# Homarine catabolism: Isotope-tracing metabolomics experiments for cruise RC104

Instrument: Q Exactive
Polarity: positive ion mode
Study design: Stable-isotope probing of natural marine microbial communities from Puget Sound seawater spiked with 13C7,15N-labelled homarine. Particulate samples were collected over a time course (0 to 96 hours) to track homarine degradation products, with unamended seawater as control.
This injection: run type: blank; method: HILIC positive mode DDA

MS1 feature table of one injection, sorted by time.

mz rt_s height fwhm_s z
212.033 151 9.7e3 61 -
182.024 151 9.2e3 37 -
233.186 151 9.2e3 15 -
274.057 151 7.4e3 64 -
216.094 151 6.2e3 57 -
166.046 154 2.3e4 40 -
147.959 154 1.1e4 160 -
256.059 154 1.0e4 153 -
131.162 154 5.4e3 22 -
240.144 154 5.4e3 9 -
202.918 154 5.3e3 36 -
185.077 156 6.7e3 32 -
186.221 156 5.8e3 28 -
139.086 157 2.3e4 33 -
354.336 157 8.0e3 43 -
246.242 157 7.4e3 37 -
193.107 157 7.2e3 57 -
200.128 157 5.6e3 15 -
120.972 159 1.8e4 41 -
215.088 159 6.4e3 33 -
213.094 159 6.2e3 9 -
149.013 159 5.6e3 39 -
114.111 159 5.2e3 28 -
210.133 160 2.7e4 54 -
225.159 160 1.6e4 36 -
203.106 160 5.8e3 13 -
184.889 160 5.5e3 72 -
143.154 162 1.9e4 103 -
94.547 162 1.2e4 52 -
87.045 162 1.1e4 85 -
296.045 162 6.5e3 226 -
189.123 162 5.8e3 16 -
166.975 162 5.2e3 33 -
148.034 163 5.9e3 76 -
199.169 163 5.6e3 16 -
213.093 165 6.3e3 42 -
228.144 166 1.6e4 52 -
206.190 166 5.3e3 12 -
118.123 166 5.2e3 28 -
269.063 168 5.8e3 13 -
89.071 171 1.9e4 42 -
258.181 174 9.2e3 48 -
166.097 174 8.4e3 31 -
213.094 174 7.4e3 48 -
124.097 174 7.0e3 28 -
123.055 175 2.5e4 30 -
114.055 175 7.6e3 27 -
294.206 175 7.1e3 275 -
221.136 175 6.3e3 96 -
159.030 175 6.3e3 7 -
183.160 175 5.4e3 48 -
302.305 175 5.3e3 15 -
176.107 175 5.3e3 30 -
141.066 177 1.3e4 33 -
129.066 177 5.7e3 14 -
114.066 178 6.8e3 63 -
168.946 181 2.4e4 6 -
106.972 181 1.8e4 10 -
234.918 181 1.1e4 15 -
121.089 181 7.1e3 55 -
148.097 183 1.2e4 19 -
125.090 183 6.1e3 69 -
399.357 183 5.9e3 18 -
170.970 184 2.2e4 33 -
215.088 186 8.4e3 27 -
85.068 186 6.0e3 40 -
186.221 186 5.4e3 24 -
123.079 187 6.4e3 33 -
152.107 187 5.2e3 18 -
353.352 189 7.2e3 30 -
284.294 189 7.1e3 232 -
131.081 189 6.2e3 25 -
190.957 190 5.8e3 21 -
399.394 190 5.4e3 69 -
537.165 190 5.2e3 9 -
347.305 192 6.5e3 40 -
334.310 192 6.4e3 135 -
217.107 193 2.2e4 16 -
126.055 193 6.2e3 30 -
97.065 195 6.1e3 133 -
60.058 195 5.5e3 18 -
209.165 195 5.4e3 76 -
222.149 196 5.5e3 129 -
344.298 196 5.4e3 28 -
207.059 198 5.5e3 40 -
192.123 199 1.2e4 55 -
219.123 199 8.5e3 18 -
83.066 201 1.3e4 36 -
355.368 201 1.3e4 277 -
436.342 201 1.0e4 291 -
216.096 201 8.4e3 58 -
306.181 201 6.3e3 142 -
179.970 201 5.2e3 8 -
143.081 202 6.4e3 192 -
171.138 202 5.8e3 99 -
83.056 204 1.5e4 10 -
87.056 204 1.2e4 31 -
155.034 205 2.1e4 30 -
158.096 205 8.9e3 206 -
254.123 205 6.8e3 51 -
